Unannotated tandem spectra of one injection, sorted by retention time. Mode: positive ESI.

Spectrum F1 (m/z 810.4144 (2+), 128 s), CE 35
1223.493[3] 1222.607[9] 1221.540[13] 1166.553[6] 1165.455[17] 1164.475[29] 1066.474[6] 1065.441[14] 995.423[3] 994.358[6] 794.022[5] 793.169[13] 788.572[16] 787.819[17] 737.012[76] 736.366[100] 728.606[3] 727.734[8] 723.130[10] 722.439[13] 680.544[42] 679.833[50] 666.573[9] 665.955[17] 555.481[3] 538.274[3] 456.234[3] 308.214[4]

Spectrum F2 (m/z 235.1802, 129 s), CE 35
87.084[5] 86.047[100]

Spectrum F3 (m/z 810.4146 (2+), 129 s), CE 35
1222.508[10] 1221.543[11] 1166.476[4] 1165.500[15] 1164.492[30] 1136.476[3] 1066.538[7] 1065.464[13] 995.440[4] 994.373[5] 794.173[3] 793.523[6] 792.841[6] 788.817[5] 788.053[22] 738.009[3] 737.027[74] 736.351[100] 728.416[5] 727.625[7] 722.611[19] 680.504[41] 679.781[48] 666.520[12] 665.842[11] 456.318[3] 439.208[2] 308.185[4]

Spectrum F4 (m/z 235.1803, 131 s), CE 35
87.066[5] 86.039[100]

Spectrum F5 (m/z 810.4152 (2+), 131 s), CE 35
1222.592[11] 1221.521[18] 1166.475[6] 1165.480[19] 1164.461[35] 1066.401[10] 1065.313[15] 994.386[8] 801.629[3] 794.071[4] 793.331[16] 789.088[5] 788.161[28] 737.948[4] 737.010[92] 736.247[100] 728.523[4] 727.566[9] 723.079[12] 722.322[14] 681.007[14] 680.035[94] 671.321[3] 666.950[4] 666.031[26] 538.254[4] 456.260[3] 308.217[7]

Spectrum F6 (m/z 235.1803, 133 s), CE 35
87.062[5] 86.040[100]

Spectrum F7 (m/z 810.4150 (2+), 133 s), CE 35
1223.444[4] 1222.460[7] 1221.494[12] 1166.478[5] 1165.474[16] 1164.476[30] 1066.401[8] 1065.496[13] 994.414[6] 794.061[3] 793.278[10] 788.574[13] 787.823[14] 737.060[63] 736.324[100] 728.552[2] 727.779[7] 723.105[13] 722.386[13] 681.705[2] 680.515[35] 679.876[51] 671.080[2] 666.972[3] 666.071[22] 538.195[3] 456.168[3] 308.149[4]

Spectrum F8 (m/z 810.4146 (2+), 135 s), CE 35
1223.574[3] 1222.553[9] 1221.524[16] 1166.571[6] 1165.558[18] 1164.523[33] 1066.531[8] 1065.453[13] 995.446[4] 994.449[7] 794.103[6] 793.231[12] 788.625[16] 787.826[19] 736.992[99] 736.314[100] 727.818[10] 723.585[5] 722.623[23] 680.576[46] 679.860[62] 666.571[14] 665.870[15] 555.190[3] 538.191[4] 456.134[3] 421.169[3] 308.242[5]

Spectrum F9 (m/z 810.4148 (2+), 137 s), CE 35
1223.531[3] 1222.489[8] 1221.469[14] 1166.512[5] 1165.512[17] 1164.518[33] 1067.455[3] 1066.440[7] 1065.380[13] 995.477[4] 994.340[7] 793.917[5] 793.121[10] 788.630[13] 787.827[13] 737.067[82] 736.339[100] 728.406[5] 727.689[7] 723.491[3] 722.662[22] 680.568[54] 679.725[48] 666.534[11] 665.845[12] 626.215[3] 456.300[3] 308.184[4]

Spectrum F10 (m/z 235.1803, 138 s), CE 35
87.044[5] 86.038[100]

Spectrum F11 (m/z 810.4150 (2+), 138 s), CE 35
1222.531[8] 1221.605[13] 1166.575[4] 1165.518[18] 1164.521[34] 1066.504[7] 1065.463[15] 995.401[3] 994.354[7] 793.726[11] 792.937[5] 788.927[5] 788.077[24] 737.062[77] 736.362[100] 728.154[5] 727.437[5] 723.147[10] 722.378[15] 680.493[45] 679.817[48] 671.168[4] 666.636[10] 665.955[14] 555.237[3] 538.155[4] 456.129[3] 308.081[4]

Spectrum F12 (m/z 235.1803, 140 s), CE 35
87.140[5] 86.034[100]

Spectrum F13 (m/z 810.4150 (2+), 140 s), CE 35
1223.527[2] 1222.555[6] 1221.457[7] 1166.472[3] 1165.531[11] 1164.469[19] 1066.469[4] 1065.417[10] 995.438[2] 994.393[3] 793.975[3] 793.058[7] 789.033[2] 788.079[17] 737.414[15] 736.587[100] 727.882[8] 723.482[2] 722.595[13] 681.543[2] 680.501[28] 679.735[32] 671.642[2] 666.534[9] 665.810[8] 538.204[2] 456.243[2] 308.272[3]

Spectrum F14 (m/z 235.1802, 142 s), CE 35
87.055[6] 86.062[100]

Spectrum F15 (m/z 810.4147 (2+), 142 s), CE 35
1223.501[2] 1222.527[5] 1221.508[7] 1166.555[3] 1165.536[12] 1164.432[20] 1066.429[4] 1065.409[10] 995.414[3] 994.507[4] 793.955[4] 793.146[7] 788.894[4] 788.031[15] 737.490[17] 736.566[100] 728.429[2] 727.756[4] 723.183[5] 722.453[11] 681.784[2] 680.481[29] 679.796[31] 666.934[3] 666.072[12] 538.175[3] 456.278[2] 308.219[2]

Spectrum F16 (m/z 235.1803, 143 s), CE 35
87.040[6] 86.068[100]

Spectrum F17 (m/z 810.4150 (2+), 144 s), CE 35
1223.590[2] 1222.580[5] 1221.503[10] 1166.538[5] 1165.503[11] 1164.410[18] 1066.442[5] 1065.358[7] 994.509[5] 801.547[2] 793.989[3] 793.219[8] 788.631[8] 787.848[9] 737.474[14] 736.556[100] 728.422[3] 727.612[5] 723.600[2] 722.643[11] 681.001[8] 680.031[54] 671.239[2] 666.578[7] 665.868[8] 456.294[3] 439.184[2] 308.156[3]

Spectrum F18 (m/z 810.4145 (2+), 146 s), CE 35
1223.518[3] 1222.513[10] 1221.434[14] 1166.505[5] 1165.498[17] 1164.545[25] 1163.944[3] 1066.448[7] 1065.453[11] 995.400[4] 994.304[6] 794.053[5] 793.168[12] 788.556[15] 787.798[13] 737.026[78] 736.380[100] 728.028[6] 727.318[3] 723.593[3] 722.672[20] 680.578[45] 679.814[48] 666.659[11] 665.923[15] 456.239[3] 439.232[3] 308.191[5]

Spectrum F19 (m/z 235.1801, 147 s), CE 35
87.091[5] 86.048[100]

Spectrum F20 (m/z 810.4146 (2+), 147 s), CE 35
1223.555[5] 1222.548[10] 1221.453[15] 1166.455[6] 1165.557[19] 1164.534[39] 1066.487[7] 1065.443[18] 995.429[4] 994.367[8] 794.222[5] 793.419[7] 792.624[4] 788.628[17] 787.802[21] 737.937[4] 737.008[94] 736.292[100] 728.440[4] 727.710[9] 723.387[5] 722.539[20] 681.022[16] 680.040[98] 666.973[5] 666.017[27] 538.275[4] 308.204[4]

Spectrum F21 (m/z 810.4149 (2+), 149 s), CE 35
1358.643[2] 1222.528[6] 1221.481[10] 1166.652[4] 1165.475[12] 1164.440[21] 1136.607[2] 1066.424[6] 1065.397[8] 994.353[4] 793.604[7] 792.817[3] 788.877[5] 788.039[19] 737.456[17] 736.597[100] 735.910[5] 727.709[4] 723.478[3] 722.623[13] 680.593[25] 679.812[39] 671.286[3] 666.541[7] 665.784[10] 456.335[2] 439.182[2] 308.143[3]

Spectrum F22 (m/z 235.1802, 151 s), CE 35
87.139[6] 86.070[100]

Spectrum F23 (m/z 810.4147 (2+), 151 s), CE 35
1223.585[3] 1222.525[6] 1221.515[14] 1166.464[5] 1165.519[19] 1164.448[29] 1066.340[7] 1065.384[13] 995.324[4] 994.346[7] 793.997[7] 793.189[8] 789.008[5] 788.087[27] 737.944[4] 737.018[78] 736.395[100] 727.937[4] 727.331[3] 723.632[3] 722.655[22] 680.997[15] 680.031[83] 666.937[3] 666.031[22] 456.263[3] 439.148[3] 308.207[4]

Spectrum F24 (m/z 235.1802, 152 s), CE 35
87.077[5] 86.026[100]

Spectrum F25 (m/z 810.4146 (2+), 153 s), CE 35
1223.417[3] 1222.530[9] 1221.537[14] 1166.551[5] 1165.471[19] 1164.458[29] 1066.390[9] 1065.401[12] 994.306[9] 794.190[5] 793.366[8] 792.755[4] 788.544[12] 787.820[16] 780.207[3] 737.036[75] 736.313[100] 728.081[7] 727.339[4] 722.709[24] 680.518[45] 679.745[51] 671.222[4] 666.555[11] 665.886[13] 626.284[3] 456.222[3] 308.203[4]

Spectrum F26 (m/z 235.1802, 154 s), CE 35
87.084[5] 86.076[100]

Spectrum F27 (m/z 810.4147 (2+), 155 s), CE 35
1223.437[2] 1222.566[8] 1221.545[13] 1166.503[4] 1165.484[18] 1164.498[26] 1066.469[7] 1065.428[12] 995.475[3] 994.404[6] 794.088[4] 793.428[7] 792.794[5] 788.562[13] 787.874[16] 737.014[61] 736.370[100] 727.756[7] 723.136[9] 722.452[12] 680.550[36] 679.826[48] 666.599[9] 665.930[13] 555.231[2] 456.222[4] 439.029[3] 308.246[4]

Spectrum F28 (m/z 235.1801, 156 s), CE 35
87.123[6] 86.088[100]

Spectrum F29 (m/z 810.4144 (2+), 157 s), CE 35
1222.551[8] 1221.496[16] 1166.497[6] 1165.521[18] 1164.478[35] 1067.448[3] 1066.442[8] 1065.418[14] 994.527[7] 794.575[4] 793.339[16] 789.023[5] 788.067[29] 780.273[3] 738.048[4] 737.010[92] 736.273[100] 728.446[6] 727.566[6] 723.308[7] 722.544[17] 680.539[49] 679.749[47] 666.602[13] 665.840[13] 538.239[3] 456.157[3] 308.217[5]

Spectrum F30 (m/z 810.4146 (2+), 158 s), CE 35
1358.597[2] 1222.509[8] 1221.480[11] 1166.490[4] 1165.487[17] 1164.458[28] 1066.391[8] 1065.295[13] 995.400[3] 994.359[7] 801.579[2] 793.178[13] 788.695[9] 787.906[18] 737.062[76] 736.330[100] 728.464[4] 727.521[8] 722.676[25] 681.484[3] 680.512[45] 679.771[50] 666.879[3] 666.055[21] 555.272[3] 538.304[3] 456.295[3] 308.146[4]

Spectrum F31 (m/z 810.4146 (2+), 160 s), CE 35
1222.507[9] 1221.530[11] 1166.555[5] 1165.567[16] 1164.464[29] 1136.605[3] 1066.446[7] 1065.473[10] 995.388[3] 994.439[7] 793.605[12] 792.785[4] 788.974[3] 788.101[25] 737.056[71] 736.317[100] 728.413[4] 727.666[6] 723.238[10] 722.403[15] 681.090[12] 680.444[27] 679.843[52] 666.540[12] 665.868[11] 538.305[3] 456.244[3] 308.220[5]

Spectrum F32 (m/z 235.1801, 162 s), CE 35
87.145[5] 86.040[100]

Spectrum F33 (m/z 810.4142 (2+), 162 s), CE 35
1223.485[3] 1222.521[9] 1221.449[12] 1166.632[4] 1165.545[16] 1164.531[28] 1066.395[6] 1065.429[13] 994.458[6] 793.556[10] 792.787[3] 788.525[15] 787.812[11] 737.013[66] 736.373[100] 728.160[5] 727.399[5] 723.434[4] 722.591[18] 680.932[9] 680.033[75] 666.597[11] 665.849[13] 555.183[2] 456.196[3] 439.196[2] 421.175[2] 308.303[4]

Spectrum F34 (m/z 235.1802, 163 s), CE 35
87.032[5] 86.039[100]

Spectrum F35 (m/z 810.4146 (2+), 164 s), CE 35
1223.603[4] 1222.432[10] 1221.544[12] 1166.458[6] 1165.490[17] 1164.504[36] 1066.509[7] 1065.486[13] 995.310[3] 994.442[6] 794.077[6] 793.154[11] 788.585[14] 787.826[13] 780.246[3] 737.040[79] 736.369[100] 728.118[5] 727.355[4] 723.487[3] 722.618[23] 681.013[18] 680.027[90] 666.945[5] 666.089[21] 538.236[3] 456.205[3] 308.249[5]

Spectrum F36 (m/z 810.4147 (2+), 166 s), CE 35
1223.464[2] 1222.544[4] 1221.519[7] 1166.550[4] 1165.528[13] 1164.462[20] 1066.437[5] 1065.396[8] 995.392[2] 994.334[4] 793.595[6] 792.784[2] 788.521[10] 787.844[7] 737.504[16] 736.513[100] 728.395[2] 727.646[5] 723.465[3] 722.621[13] 680.608[25] 679.850[38] 671.663[2] 666.970[3] 666.019[14] 538.218[2] 456.225[2] 308.218[3]

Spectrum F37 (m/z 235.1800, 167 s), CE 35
87.032[5] 86.065[100]

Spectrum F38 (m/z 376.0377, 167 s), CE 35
308.961[4] 307.923[100]

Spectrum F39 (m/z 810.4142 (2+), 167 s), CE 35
1223.468[2] 1222.502[5] 1221.479[8] 1166.538[3] 1165.467[10] 1164.486[19] 1066.439[5] 1065.447[8] 995.381[2] 994.383[4] 793.697[8] 792.759[3] 788.488[10] 787.834[9] 737.434[14] 736.543[100] 728.412[2] 727.707[5] 723.137[8] 722.333[8] 681.044[6] 680.059[53] 671.622[2] 666.931[3] 666.057[15] 538.119[2] 456.278[2] 308.195[3]

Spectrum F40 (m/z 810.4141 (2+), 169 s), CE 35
1223.456[5] 1222.477[8] 1221.503[13] 1166.493[6] 1165.471[21] 1164.386[32] 1066.519[7] 1065.464[16] 995.382[4] 994.305[7] 793.550[9] 792.848[5] 788.927[6] 788.008[24] 737.911[3] 737.005[98] 736.290[100] 728.455[3] 727.689[9] 723.532[4] 722.663[22] 680.499[48] 679.807[54] 671.430[3] 667.003[8] 665.991[21] 538.239[3] 308.240[5]

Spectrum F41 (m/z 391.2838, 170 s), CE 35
372.906[2] 308.843[1] 279.021[26] 278.277[2] 167.000[23] 148.950[100] 121.030[1]

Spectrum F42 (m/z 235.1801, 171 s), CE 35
87.054[5] 86.082[100]

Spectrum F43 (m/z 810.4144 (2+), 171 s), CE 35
1223.569[4] 1222.541[9] 1221.513[13] 1166.512[4] 1165.511[19] 1164.422[29] 1136.541[3] 1066.408[9] 1065.387[11] 995.414[4] 994.404[7] 793.904[3] 793.031[10] 788.604[13] 787.836[13] 737.026[73] 736.356[100] 728.196[10] 727.290[3] 723.123[10] 722.389[13] 680.559[45] 679.779[50] 671.706[3] 666.518[11] 665.788[10] 456.301[3] 308.188[4]

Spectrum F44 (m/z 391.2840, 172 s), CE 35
373.105[1] 308.001[1] 279.070[26] 260.884[5] 260.075[6] 166.923[26] 149.074[100]

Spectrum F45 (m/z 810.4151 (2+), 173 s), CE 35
1222.593[9] 1221.471[15] 1166.528[7] 1165.469[18] 1164.437[29] 1066.548[7] 1065.483[14] 995.262[3] 994.338[7] 794.535[3] 793.531[10] 792.665[3] 788.994[6] 788.100[25] 737.913[4] 737.052[77] 736.319[100] 728.576[4] 727.692[7] 723.039[13] 722.366[17] 681.122[11] 680.400[35] 679.756[50] 672.044[3] 666.066[22] 456.319[4] 308.179[4]

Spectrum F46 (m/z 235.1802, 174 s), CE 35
87.077[6] 86.033[100]

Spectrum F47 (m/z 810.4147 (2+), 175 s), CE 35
1223.516[4] 1222.523[8] 1221.486[12] 1166.634[5] 1165.514[19] 1164.400[31] 1066.396[6] 1065.398[13] 995.385[3] 994.411[6] 793.561[9] 792.882[3] 788.619[13] 787.887[19] 737.061[81] 736.387[100] 728.073[7] 723.513[3] 722.575[19] 680.533[47] 679.758[55] 671.096[3] 666.550[15] 665.785[11] 555.245[3] 538.193[3] 421.208[3] 308.174[4]

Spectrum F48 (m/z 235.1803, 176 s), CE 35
87.073[5] 86.055[100]

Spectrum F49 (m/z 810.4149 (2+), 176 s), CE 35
1222.477[9] 1221.433[14] 1166.632[5] 1165.494[21] 1164.494[33] 1066.419[7] 1065.447[18] 995.360[3] 994.396[9] 794.128[6] 793.302[13] 788.586[13] 787.855[17] 737.012[95] 736.288[100] 728.129[7] 727.269[3] 723.056[13] 722.407[15] 680.531[51] 679.758[55] 666.545[16] 665.881[15] 609.236[3] 538.257[3] 456.218[4] 439.310[3] 308.185[4]

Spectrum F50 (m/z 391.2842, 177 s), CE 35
349.953[1] 279.056[19] 259.844[4] 166.923[19] 149.035[100]

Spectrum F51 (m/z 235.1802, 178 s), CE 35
87.050[5] 86.074[100]

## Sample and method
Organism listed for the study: Cucurbita maxima
Acquired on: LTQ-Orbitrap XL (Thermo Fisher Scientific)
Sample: organism: Cucurbita maxima; tissue: fruit; treatment: boiled
Project: LC-MS analysis of boiled squash
